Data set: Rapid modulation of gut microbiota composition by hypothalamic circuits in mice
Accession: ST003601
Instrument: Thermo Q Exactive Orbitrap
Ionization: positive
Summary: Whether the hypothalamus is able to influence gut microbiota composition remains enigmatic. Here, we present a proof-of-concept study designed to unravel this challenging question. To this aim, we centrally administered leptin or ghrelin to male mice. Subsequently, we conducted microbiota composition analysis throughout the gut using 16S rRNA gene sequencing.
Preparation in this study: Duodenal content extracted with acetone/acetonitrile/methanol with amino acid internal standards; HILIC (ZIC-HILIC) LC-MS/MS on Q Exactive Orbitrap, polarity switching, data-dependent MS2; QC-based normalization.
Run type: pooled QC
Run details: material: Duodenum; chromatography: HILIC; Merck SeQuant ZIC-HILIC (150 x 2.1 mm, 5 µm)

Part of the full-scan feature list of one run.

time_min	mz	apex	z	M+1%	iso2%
2.62	303.1547	1.1e5	-	-	-
2.62	318.1657	9.6e4	-	-	-
2.62	375.1688	9.5e4	-	-	-
2.62	666.3846	9.1e4	-	-	-
2.62	387.2235	7.2e4	-	-	-
2.62	118.0685	6.0e4	-	-	-
2.62	348.1472	5.9e4	-	-	-
2.62	742.5383	5.8e4	-	-	-
2.62	148.0604	5.1e4	-	-	-
2.62	130.0611	4.2e4	-	-	-
2.62	315.1368	4.2e4	-	-	-
2.62	548.3248	3.8e4	-	-	-
2.62	106.0685	2.9e4	-	-	-
2.68	189.0869	4.5e5	-	-	-
2.68	114.0551	1.1e5	-	-	-
2.68	173.0849	1.1e5	-	-	-
2.68	411.2599	8.5e4	-	-	-
2.68	746.5689	7.9e4	1	42	-
2.68	628.4053	7.3e4	-	-	-
2.68	340.2589	6.9e4	-	-	-
2.68	83.0685	5.1e4	-	-	-
2.68	95.0632	4.6e4	-	-	-
2.73	130.0499	5.9e5	-	-	-
2.73	510.3283	2.8e5	1	26	-
2.73	513.2983	2.3e5	1	33	-
2.73	152.0541	1.7e5	-	-	-
2.73	438.2696	1.2e5	-	-	-
2.73	430.2950	1.1e5	-	-	-
2.73	205.0641	9.3e4	-	-	-
2.73	309.0749	6.9e4	-	-	-
2.73	360.1760	4.6e4	-	-	-
2.73	397.2433	4.0e4	-	-	-
2.78	416.2135	7.4e5	1	21	-
2.78	433.2403	3.1e5	-	-	-
2.78	498.3249	2.3e5	1	39	-
2.78	335.2117	1.3e5	-	-	-
2.78	718.5376	1.1e5	1	43	-
2.78	327.1660	5.3e4	-	-	-
2.84	184.0604	7.3e5	1	7	-
2.84	294.2060	4.1e5	-	-	-
2.84	228.0864	4.0e5	-	-	-
2.84	201.1233	2.3e5	-	-	-
2.84	316.1863	1.9e5	-	-	-
2.84	300.1917	1.6e5	-	-	-
2.84	245.0952	1.5e5	-	-	-
2.84	189.1234	1.4e5	-	-	-
2.84	627.3679	1.1e5	-	-	-
2.84	350.1705	9.6e4	-	-	-
2.84	346.1967	7.6e4	-	-	-
2.84	462.2332	7.4e4	-	-	-
2.84	171.0763	7.1e4	-	-	-
2.84	171.1126	6.6e4	-	-	-
2.84	388.2073	6.2e4	-	-	-
2.84	166.0499	6.0e4	-	-	-
2.84	181.0970	3.2e4	-	-	-
2.89	330.2019	1.4e6	-	-	-
2.89	290.1165	9.9e5	-	-	-
2.89	482.2934	9.4e5	1	30	-
2.89	325.2117	8.9e5	1	17	-
2.89	163.0578	5.5e5	-	-	-
2.89	145.0317	4.9e5	-	-	-
2.89	229.1181	3.8e5	1	12	-
2.89	327.1005	3.0e5	-	-	-
2.89	165.0574	2.4e5	-	-	-
2.89	203.1025	1.9e5	-	-	-
2.89	428.2497	1.7e5	1	28	-
2.89	114.0372	1.6e5	-	-	-
2.89	116.0528	1.4e5	-	-	-
2.89	165.0621	1.4e5	-	-	-
2.89	175.1074	1.1e5	-	-	-
2.89	212.0916	8.7e4	-	-	-
2.89	199.1077	7.6e4	-	-	-
2.89	375.1293	7.4e4	-	-	-
2.89	228.1228	6.2e4	-	-	-
2.89	122.0600	5.9e4	-	-	-
2.89	72.0444	4.5e4	-	-	-
2.89	494.2570	3.7e4	-	-	-
2.89	87.0552	3.5e4	-	-	-
2.89	151.0866	3.2e4	-	-	-
2.89	128.1433	2.8e4	-	-	-
2.95	100.0756	1.1e6	-	-	-
2.95	675.3337	3.2e5	1	40	-
2.95	326.1342	3.2e5	-	-	-
2.95	83.0398	2.3e5	-	-	-
2.95	371.1919	2.0e5	-	-	-
2.95	163.0556	1.6e5	-	-	-
2.95	122.0270	1.0e5	-	-	-
2.95	108.0808	9.6e4	-	-	-
2.95	264.0536	8.2e4	-	-	-
2.95	195.0876	4.8e4	-	-	-
2.95	83.0693	3.9e4	-	-	-
2.95	148.1120	3.4e4	-	-	-
2.95	75.0553	3.1e4	-	-	-
3.00	233.1130	5.0e5	-	-	-
3.00	215.1025	3.4e5	-	-	-
3.00	120.0655	3.1e5	-	-	-
3.00	272.1602	2.6e5	-	-	-
3.00	210.1487	2.3e5	-	-	-
3.00	343.1971	1.9e5	-	-	-
3.00	317.1890	1.7e5	-	-	-
3.00	406.1702	1.4e5	-	-	-
3.00	263.0693	8.7e4	-	-	-
3.00	198.0761	6.0e4	-	-	-
3.00	460.2193	4.7e4	-	-	-
3.00	448.2176	4.7e4	-	-	-
3.00	145.1084	4.5e4	-	-	-
3.00	335.1804	3.0e4	-	-	-
3.00	269.1072	2.7e4	-	-	-
3.06	126.0549	1.3e5	-	-	-
3.06	138.0661	6.7e4	-	-	-
3.06	243.1335	4.2e4	-	-	-
3.11	83.0577	5.6e5	-	-	-
3.11	286.1758	1.2e5	-	-	-
3.17	514.2830	1.2e6	1	30	-
3.17	496.2720	9.8e5	1	22	-
3.17	102.0913	9.4e5	1	5	-
3.17	76.0736	8.2e5	-	-	-
3.17	134.0955	5.4e5	-	-	-
3.17	91.0512	3.2e5	-	-	-
3.17	81.0475	1.2e5	-	-	-
3.17	308.2215	1.1e5	-	-	-
3.17	131.0815	7.0e4	-	-	-
3.17	537.2989	6.4e4	-	-	-
3.17	616.3286	5.3e4	-	-	-
3.17	80.0369	5.1e4	-	-	-
3.17	114.1275	4.4e4	-	-	-
3.22	276.2683	7.1e5	-	-	-
3.22	496.3086	3.3e5	1	31	-
3.22	83.0403	2.7e5	-	-	-
3.22	174.1239	6.4e4	-	-	-
3.22	372.3104	5.1e4	-	-	-
3.22	425.3371	3.6e4	-	-	-
3.27	375.1868	5.6e5	1	12	-
3.27	371.2283	3.0e5	1	20	-
3.27	212.1391	1.0e5	-	-	-
3.27	208.1542	8.9e4	-	-	-
3.27	288.1550	7.7e4	-	-	-
3.27	81.0252	5.0e4	-	-	-
3.27	183.1128	3.7e4	-	-	-
3.33	515.3146	1.2e6	1	24	-
3.33	72.0808	5.4e5	-	-	-
3.33	529.2942	3.1e5	1	38	-
3.33	304.1497	3.0e5	-	-	-
3.33	240.0686	2.4e5	-	-	-
3.33	560.3363	2.3e5	-	-	-
3.33	300.1915	1.8e5	-	-	-
3.33	152.0705	1.5e5	-	-	-
3.33	527.3681	1.4e5	-	-	-
3.33	510.3437	1.3e5	-	-	-
3.33	416.2274	1.3e5	-	-	-
3.33	208.0828	6.0e4	-	-	-
3.33	280.2632	3.0e4	-	-	-
3.38	100.0756	1.2e6	-	-	-
3.38	480.2776	2.2e5	-	-	-
3.38	714.5063	2.0e5	-	-	-
3.38	498.2889	2.0e5	-	-	-
3.38	228.1957	1.6e5	-	-	-
3.38	517.2933	1.2e5	-	-	-
3.38	698.3531	1.2e5	-	-	-
3.38	201.0870	1.0e5	-	-	-
3.38	152.0817	7.3e4	-	-	-
3.38	464.2488	6.4e4	-	-	-
3.38	122.0270	5.4e4	-	-	-
3.38	199.1804	4.7e4	-	-	-
3.38	500.3574	4.2e4	-	-	-
3.38	125.0760	4.1e4	-	-	-
3.38	132.0655	3.9e4	-	-	-
3.38	143.1180	3.8e4	-	-	-
3.38	213.1234	3.4e4	-	-	-
3.43	170.1174	1.3e6	1	9	-
3.43	320.1271	7.1e5	-	-	-
3.43	224.0835	5.4e5	-	-	-
3.43	486.2331	4.3e5	1	25	-
3.43	357.2127	2.6e5	-	-	-
3.43	168.0655	2.3e5	-	-	-
3.43	66.0340	1.6e5	-	-	-
3.43	147.0763	1.5e5	-	-	-
3.43	113.0709	1.4e5	-	-	-
3.43	742.5369	1.2e5	1	49	-
3.43	303.1727	1.1e5	-	-	-
3.43	533.3257	1.1e5	-	-	-
3.43	716.5210	1.0e5	1	36	-
3.43	397.2436	1.0e5	-	-	-
3.43	401.2026	9.5e4	-	-	-
3.43	227.1024	8.2e4	-	-	-
3.43	361.1535	7.6e4	-	-	-
3.43	222.1344	3.8e4	-	-	-
3.43	105.0740	2.5e4	-	-	-
3.49	423.1978	1.1e6	1	19	8
3.49	240.0356	6.1e5	1	6	9
3.49	190.0709	4.3e5	-	-	-
3.49	283.1033	3.6e5	-	-	-
3.49	104.0528	1.6e5	-	-	-
3.49	176.0375	1.4e5	-	-	-
3.49	134.0269	7.8e4	-	-	-
3.49	428.3518	7.7e4	-	-	-
3.49	208.0639	7.5e4	-	-	-
3.49	396.3104	7.3e4	-	-	-
3.54	139.0502	1.0e6	-	-	-
3.54	126.0661	1.5e5	-	-	-
3.54	240.1592	1.3e5	-	-	-
3.54	148.0603	1.1e5	-	-	-
3.54	373.2075	6.2e4	-	-	-
3.54	171.0764	4.5e4	-	-	-
3.54	81.0647	3.5e4	-	-	-
3.60	366.3362	1.3e6	-	-	-
3.60	353.0832	1.1e6	1	13	8
3.60	368.3519	8.9e5	-	-	-
3.60	370.3677	3.4e5	-	-	-
3.60	180.1382	3.3e5	-	-	-
3.60	60.0811	2.6e5	-	-	-
3.60	272.1237	2.3e5	-	-	-
3.60	718.5376	1.7e5	1	51	-
3.60	364.3205	1.1e5	-	-	-
3.60	240.1228	9.5e4	-	-	-
3.60	486.2918	9.0e4	-	-	-
3.60	395.1669	7.0e4	-	-	-
3.60	272.1127	6.5e4	-	-	-
3.60	256.2997	6.2e4	-	-	-
3.60	207.1855	6.1e4	-	-	-
3.60	263.0695	4.4e4	-	-	-
3.60	276.1010	4.3e4	-	-	-
3.65	140.0706	2.1e5	-	-	-
3.65	454.2657	2.0e5	-	-	-
3.65	320.2944	1.9e5	-	-	-
3.65	343.1972	1.7e5	-	-	-
3.65	367.2376	1.7e5	-	-	-
3.65	256.2632	1.7e5	-	-	-
3.65	358.3310	1.4e5	-	-	-
3.65	331.1608	9.4e4	-	-	-
3.65	393.1513	8.8e4	-	-	-
3.65	286.1395	6.0e4	-	-	-
3.65	127.0502	3.4e4	-	-	-
3.65	85.0606	3.3e4	-	-	-
3.71	258.2789	1.2e6	-	-	-
3.71	647.3391	5.0e5	1	27	-
3.71	125.0961	4.9e5	-	-	-
3.71	115.0502	3.3e5	-	-	-
3.71	104.1070	3.3e5	-	-	-
3.71	257.1129	2.7e5	-	-	-
3.71	690.5063	2.4e5	1	44	-
3.71	131.0161	2.2e5	-	-	-
3.71	149.0422	1.3e5	-	-	-
3.71	330.2997	7.5e4	-	-	-
3.71	512.2677	7.3e4	-	-	-
3.71	387.2234	6.9e4	-	-	-
3.71	154.0609	6.5e4	-	-	-
3.71	154.0456	5.9e4	-	-	-
3.71	102.0372	5.5e4	-	-	-
3.71	86.0235	4.2e4	-	-	-
3.71	153.0532	3.1e4	-	-	-
3.71	189.0805	2.7e4	-	-	-
3.71	348.2895	2.6e4	-	-	-
3.76	228.2684	1.3e6	1	14	-
3.76	428.3885	9.8e5	1	30	-
3.76	234.0793	2.8e5	-	-	-
3.76	228.2321	2.1e5	-	-	-
3.76	194.1175	1.5e5	-	-	-
3.76	442.3672	1.3e5	-	-	-
3.76	154.1225	1.2e5	-	-	-
3.76	110.0600	6.8e4	-	-	-
3.76	149.0400	5.1e4	-	-	-
3.76	193.1699	5.1e4	-	-	-
3.76	95.0572	4.7e4	-	-	-
3.76	463.2514	4.5e4	-	-	-
3.76	180.1018	3.8e4	-	-	-
3.76	167.0815	3.7e4	-	-	-
3.82	414.3725	1.1e6	1	29	-
3.82	221.1105	7.4e5	-	-	-
3.82	306.1114	3.3e5	1	16	-
3.82	446.2242	3.1e5	1	19	-
3.82	426.3725	2.9e5	1	32	-
3.82	289.2271	2.2e5	-	-	-
3.82	152.1069	1.5e5	-	-	-
3.82	144.1746	1.1e5	-	-	-
3.82	498.3247	9.3e4	-	-	-
3.82	316.1863	6.0e4	-	-	-
3.82	114.0621	3.3e4	-	-	-
3.82	548.3253	3.2e4	-	-	-
3.87	464.2820	7.2e5	1	26	-
3.87	482.2932	5.9e5	1	28	-
3.87	144.0655	2.2e5	-	-	-
3.87	402.1978	1.2e5	-	-	-
3.87	412.3571	1.1e5	-	-	-
3.87	286.1757	1.1e5	-	-	-
3.87	428.3524	9.3e4	-	-	-
3.87	442.2293	5.8e4	-	-	-
3.87	440.2504	4.6e4	-	-	-
3.87	227.1541	4.0e4	-	-	-
3.87	442.2658	3.8e4	-	-	-
3.87	550.3405	3.6e4	-	-	-
3.87	522.2857	3.4e4	-	-	-
3.87	73.0841	2.9e4	-	-	-
3.93	430.4040	1.5e6	1	30	-
3.93	182.1903	8.0e5	-	-	-
3.93	416.3884	4.3e5	-	-	-
3.93	232.1806	3.0e5	-	-	-
3.93	220.1000	1.6e5	-	-	-
3.93	326.2070	8.8e4	-	-	-
3.93	179.1542	6.4e4	-	-	-
3.93	205.1699	5.2e4	-	-	-
3.93	183.0764	5.0e4	-	-	-
3.93	316.1501	4.6e4	-	-	-
3.93	129.3309	4.4e4	-	-	-
3.93	196.1333	3.6e4	-	-	-
3.93	350.1376	3.5e4	-	-	-
3.98	372.3469	1.2e5	1	27	-
3.98	403.1645	6.8e4	-	-	-
3.98	371.1923	5.1e4	-	-	-
3.98	349.2482	4.9e4	-	-	-
3.98	517.3824	3.8e4	-	-	-
3.98	195.1129	3.8e4	-	-	-
3.98	164.1434	3.7e4	-	-	-
3.98	196.1081	2.7e4	-	-	-
4.03	545.2930	7.8e4	-	-	-
4.03	211.1077	5.4e4	-	-	-
4.03	414.2341	5.1e4	-	-	-
4.03	562.3194	4.9e4	-	-	-
4.03	384.1862	3.6e4	-	-	-
4.09	226.1227	5.2e5	-	-	-
4.09	580.2430	9.0e4	1	29	-
4.09	83.0427	3.6e4	-	-	-
4.09	213.1229	2.9e4	-	-	-
4.09	218.1651	2.8e4	-	-	-
4.14	514.2835	2.1e5	1	25	-
4.14	222.1852	1.3e5	-	-	-
4.14	358.3313	9.6e4	-	-	-
4.14	186.2216	9.5e4	-	-	-
4.14	661.3188	6.5e4	-	-	-
4.14	601.3188	4.2e4	-	-	-
4.20	496.2722	2.7e5	1	31	-
4.20	531.3417	7.0e4	-	-	-
4.20	531.3515	6.4e4	-	-	-
4.20	329.1815	4.2e4	-	-	-
4.20	165.1274	3.2e4	-	-	-
4.25	129.1386	2.2e5	-	-	-
4.25	134.0600	1.5e5	-	-	-
4.25	104.0528	9.1e4	-	-	-
4.25	293.1857	5.2e4	-	-	-
4.25	478.2616	5.0e4	-	-	-
4.30	312.1914	6.9e5	1	15	-
4.30	534.3087	3.1e5	1	33	-
4.30	188.2009	1.8e5	-	-	-
4.30	226.1435	1.7e5	-	-	-
4.30	496.3265	1.6e5	-	-	-
4.30	375.1870	1.5e5	-	-	-
4.30	387.1871	1.0e5	-	-	-
4.30	229.1181	9.5e4	-	-	-
4.30	81.0477	9.2e4	-	-	-
4.30	247.1287	7.0e4	-	-	-
4.30	359.1921	6.0e4	-	-	-
4.30	239.1388	5.8e4	-	-	-
4.30	480.2773	5.6e4	-	-	-
4.30	194.1538	4.0e4	-	-	-
4.30	372.3103	3.6e4	-	-	-
4.36	100.0757	1.3e6	-	-	-
4.36	155.1066	2.5e5	-	-	-
4.36	513.2993	2.0e5	1	25	-
4.36	320.1600	1.9e5	1	19	-
4.36	219.0975	1.6e5	-	-	-
4.36	268.0890	1.6e5	-	-	-
4.36	261.1078	1.5e5	-	-	-
4.36	194.1175	1.4e5	-	-	-
4.36	513.3529	9.0e4	-	-	-
4.36	788.5426	8.1e4	-	-	-
4.36	215.1388	7.9e4	-	-	-
4.36	447.4023	6.8e4	-	-	-
4.36	417.2341	6.5e4	-	-	-
4.36	227.1389	6.4e4	-	-	-
4.36	412.1898	6.2e4	-	-	-
4.36	150.0550	6.0e4	-	-	-
4.36	208.1695	5.7e4	-	-	-
4.36	204.1494	5.6e4	-	-	-
4.36	601.3557	5.0e4	-	-	-
4.36	105.9534	4.9e4	-	-	-
4.36	343.1970	4.4e4	-	-	-
4.36	148.0603	4.3e4	-	-	-
4.41	88.0393	7.9e5	-	-	-
4.41	138.0426	6.9e5	-	-	-
4.41	444.3833	5.2e5	1	32	-
4.41	60.0447	4.2e5	-	-	-
4.41	166.0722	3.4e5	-	-	-
4.41	764.5433	3.3e5	1	48	-
4.41	269.1007	2.8e5	-	-	-
4.41	792.5747	2.8e5	1	44	-
4.41	312.1298	2.5e5	-	-	-
4.41	414.3361	2.2e5	-	-	-
4.41	373.2078	2.2e5	-	-	-
4.41	121.0397	2.1e5	-	-	-
4.41	66.0340	1.7e5	-	-	-
4.41	573.3562	1.1e5	-	-	-
4.41	162.1276	8.8e4	-	-	-
4.41	180.0878	8.6e4	-	-	-
4.41	332.2979	7.2e4	-	-	-
4.41	502.4980	7.2e4	-	-	-
4.41	67.0248	7.1e4	-	-	-
4.41	226.1648	5.5e4	-	-	-
4.41	132.0768	5.4e4	-	-	-
4.41	556.3302	4.8e4	-	-	-
4.41	117.1023	4.5e4	-	-	-
